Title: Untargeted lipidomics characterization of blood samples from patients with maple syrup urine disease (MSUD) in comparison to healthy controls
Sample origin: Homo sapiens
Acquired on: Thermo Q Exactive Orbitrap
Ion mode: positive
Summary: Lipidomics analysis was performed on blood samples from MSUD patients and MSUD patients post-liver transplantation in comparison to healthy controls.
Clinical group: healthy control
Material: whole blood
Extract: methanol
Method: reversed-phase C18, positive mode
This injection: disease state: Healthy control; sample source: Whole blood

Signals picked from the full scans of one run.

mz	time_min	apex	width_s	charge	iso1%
237.1484	1.75	1.8e4	17	-	-
214.2531	1.75	1.7e4	9	-	-
452.3134	1.77	2.0e5	6	-	-
698.5202	1.77	1.2e5	10	1	44
608.3915	1.77	1.1e5	9	-	-
355.2822	1.77	1.0e5	25	-	-
739.5461	1.77	9.2e4	8	1	42
184.0734	1.77	7.3e4	8	-	-
892.5176	1.77	5.7e4	10	1	44
311.2945	1.77	4.4e4	51	-	-
719.4492	1.77	4.2e4	5	-	-
146.0812	1.77	3.5e4	124	-	-
306.3003	1.77	3.3e4	35	-	-
504.3899	1.77	3.2e4	13	-	-
421.2249	1.77	3.1e4	20	-	-
425.2879	1.77	3.1e4	13	-	-
255.1592	1.77	3.1e4	74	-	-
269.2110	1.77	2.9e4	120	-	-
478.4471	1.77	2.5e4	9	-	-
255.1955	1.77	2.4e4	72	-	-
237.1850	1.77	2.3e4	77	-	-
196.1333	1.77	2.2e4	76	-	-
508.4574	1.77	2.2e4	21	-	-
445.3642	1.77	2.1e4	16	-	-
180.1020	1.77	2.0e4	64	-	-
243.1956	1.77	2.0e4	13	-	-
271.1525	1.77	2.0e4	43	-	-
186.1489	1.77	1.7e4	30	-	-
496.4207	1.79	2.5e5	6	1	29
341.3051	1.79	1.1e5	9	-	-
874.5079	1.79	4.2e4	18	-	-
251.2005	1.79	3.8e4	34	-	-
703.4749	1.79	3.5e4	8	-	-
193.1436	1.79	2.9e4	129	-	-
461.3587	1.79	2.6e4	13	-	-
170.1176	1.79	2.0e4	103	-	-
264.1724	1.79	2.0e4	30	-	-
241.1798	1.79	2.0e4	82	-	-
504.3064	1.81	1.9e5	4	-	-
452.3946	1.81	1.8e5	10	1	30
312.3626	1.81	8.5e4	8	-	-
202.1802	1.81	4.2e4	100	-	-
261.1102	1.81	2.0e4	14	-	-
876.5233	1.83	2.3e5	8	1	51
327.2273	1.83	2.3e5	4	-	-
400.3788	1.83	2.0e5	4	-	-
808.5688	1.83	1.7e5	5	-	-
442.3892	1.83	1.0e5	7	-	-
653.5461	1.83	7.3e4	10	-	-
278.2458	1.83	7.1e4	7	-	-
326.3056	1.83	5.5e4	5	-	-
286.3106	1.83	4.2e4	7	-	-
688.4990	1.83	4.1e4	7	-	-
508.3403	1.86	1.8e5	5	-	-
846.5493	1.86	1.4e5	8	1	47
408.3685	1.86	1.4e5	12	1	23
664.4547	1.86	1.3e5	8	-	-
612.5206	1.86	1.3e5	9	1	37
617.4754	1.86	1.1e5	8	-	-
595.4934	1.86	1.0e5	8	1	45
904.5538	1.86	7.6e4	5	-	-
327.0082	1.86	6.7e4	126	-	-
577.4828	1.86	5.8e4	12	-	-
884.5281	1.86	4.6e4	22	-	-
297.2902	1.86	4.4e4	13	-	-
391.3418	1.86	4.4e4	12	-	-
412.3900	1.86	4.1e4	5	-	-
592.4349	1.86	3.8e4	7	-	-
316.3212	1.86	3.7e4	20	-	-
570.4218	1.86	3.7e4	7	-	-
413.3238	1.86	3.6e4	7	-	-
354.3365	1.86	3.3e4	8	-	-
353.3416	1.86	3.0e4	8	-	-
686.2033	1.86	2.9e4	109	-	-
518.4065	1.86	2.8e4	8	-	-
802.4868	1.86	2.5e4	13	-	-
185.1174	1.86	2.0e4	13	-	-
385.3791	1.88	2.2e5	8	1	23
221.1107	1.88	1.7e5	167	-	-
598.4887	1.88	1.0e5	5	-	-
804.5018	1.88	7.6e4	16	1	49
279.2320	1.88	6.6e4	16	-	-
364.3422	1.88	5.4e4	10	-	-
548.4087	1.88	4.6e4	5	-	-
370.3683	1.88	3.0e4	10	-	-
167.1068	1.88	2.4e4	87	-	-
286.2377	1.88	2.1e4	81	-	-
760.2234	1.88	2.0e4	24	-	-
615.1861	1.88	1.9e4	17	-	-
190.1262	1.90	1.6e5	21	-	-
282.2793	1.90	1.2e5	7	-	-
990.7307	1.90	5.1e4	8	1	55
762.5278	1.90	4.5e4	5	-	-
504.3820	1.90	4.0e4	7	-	-
1034.7573	1.90	2.9e4	5	-	-
230.1752	1.90	2.4e4	113	-	-
369.3520	1.92	2.2e5	7	-	-
564.3666	1.92	1.6e5	5	-	-
536.4081	1.92	1.5e5	4	-	-
554.1765	1.92	1.5e5	5	1	49
